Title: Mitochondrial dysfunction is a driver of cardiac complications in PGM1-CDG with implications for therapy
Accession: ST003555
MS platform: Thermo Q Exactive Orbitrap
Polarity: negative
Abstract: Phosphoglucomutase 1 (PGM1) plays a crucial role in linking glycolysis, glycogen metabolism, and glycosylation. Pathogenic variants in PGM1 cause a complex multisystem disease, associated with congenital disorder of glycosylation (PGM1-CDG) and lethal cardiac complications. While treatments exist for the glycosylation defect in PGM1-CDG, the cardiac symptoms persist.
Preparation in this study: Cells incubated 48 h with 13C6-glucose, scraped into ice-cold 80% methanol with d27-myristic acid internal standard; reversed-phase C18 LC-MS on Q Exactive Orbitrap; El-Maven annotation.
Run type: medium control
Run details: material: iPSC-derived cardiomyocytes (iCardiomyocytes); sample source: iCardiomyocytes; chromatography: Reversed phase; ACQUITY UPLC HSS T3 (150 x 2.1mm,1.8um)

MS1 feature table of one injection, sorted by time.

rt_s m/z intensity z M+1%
2057 130.944 1.1e7 - -
2057 214.181 1.3e6 - -
2057 85.027 3.8e5 - -
2058 254.371 2.5e6 - -
2060 130.944 1.1e7 - -
2060 96.960 1.3e6 - -
2060 145.014 1.0e6 - -
2060 96.970 6.1e5 - -
2060 94.981 4.4e5 - -
2060 117.019 3.8e5 - -
2060 147.030 4.4e5 - -
2061 169.017 9.7e5 - -
2062 223.020 4.8e6 - -
2062 212.129 5.9e5 - -
2062 212.070 4.8e5 - -
2062 212.070 4.1e5 - -
2064 116.929 5.1e6 - -
2064 236.971 7.8e5 - -
2065 155.002 9.9e5 - -
2065 166.996 5.1e5 - -
2066 223.020 9.3e6 - -
2066 113.022 6.2e6 - -
2066 234.976 2.1e6 1 7
2066 308.147 8.3e5 - -
2067 254.371 2.8e6 - -
2067 316.978 6.2e5 - -
2067 240.122 5.8e5 - -
2067 134.047 5.7e5 - -
2067 185.043 1.1e6 1 6
2067 141.014 4.6e5 - -
2068 130.944 1.2e7 - -
2068 116.929 5.9e6 - -
2069 99.006 1.9e6 - -
2069 169.012 9.8e5 - -
2069 176.976 6.1e5 - -
2069 195.025 6.0e5 - -
2069 183.027 4.6e5 - -
2069 178.973 3.8e5 - -
2070 204.971 1.1e6 - -
2071 166.994 7.8e5 - -
2071 181.009 4.7e6 - -
2071 169.048 4.6e6 1 7
2071 218.986 8.2e5 - -
2071 209.041 4.1e5 - -
2072 127.001 9.1e6 1 4
2072 221.002 7.1e5 - -
2072 155.033 5.2e5 - -
2072 232.965 4.4e5 - -
2072 171.028 4.0e5 - -
2073 130.944 1.1e7 - -
2073 275.010 7.6e5 - -
2073 157.012 7.4e5 - -
2073 112.986 6.7e5 - -
2073 249.033 6.7e5 - -
2073 286.973 4.6e5 - -
2073 251.015 3.6e5 - -
2074 100.934 5.5e6 - -
2074 246.981 1.6e6 - -
2074 235.017 1.6e6 1 7
2074 260.994 4.0e5 - -
2074 267.046 3.9e5 - -
2074 251.051 1.9e6 - -
2074 248.997 1.6e6 - -
2075 127.001 1.0e7 - -
2075 263.012 8.1e6 1 6
2075 209.004 3.0e6 1 7
2075 303.004 2.2e6 1 8
2075 317.020 1.5e6 1 8
2075 501.019 6.7e5 - -
2075 288.989 5.9e5 - -
2075 361.009 5.8e5 - -
2075 291.043 5.7e5 - -
2075 328.984 5.1e5 - -
2075 276.991 4.2e5 - -
2075 279.007 3.9e5 - -
2075 277.028 2.8e6 1 8
2075 330.999 1.9e6 1 7
2075 385.007 1.0e6 - -
2075 359.030 9.4e5 1 11
2075 443.013 8.1e5 1 14
2075 346.018 5.7e5 1 28
2075 373.046 5.3e5 - -
2075 116.973 5.2e5 - -
2075 399.023 3.8e5 - -
2076 403.021 7.4e5 - -
2076 583.023 6.8e5 1 19
2076 665.025 5.0e5 1 22
2076 413.003 1.0e6 1 9
2076 747.027 3.7e5 - -
2077 345.014 6.9e6 - -
2077 427.019 3.4e6 1 11
2077 333.054 1.2e6 1 13
2077 471.009 5.4e5 - -
2077 553.012 4.5e5 - -
2077 525.017 3.7e5 - -
2078 119.035 2.7e6 - -
2078 509.022 1.1e6 1 14
2078 649.030 1.1e6 1 19
2078 537.017 1.0e6 - -
2078 731.032 7.7e5 1 23
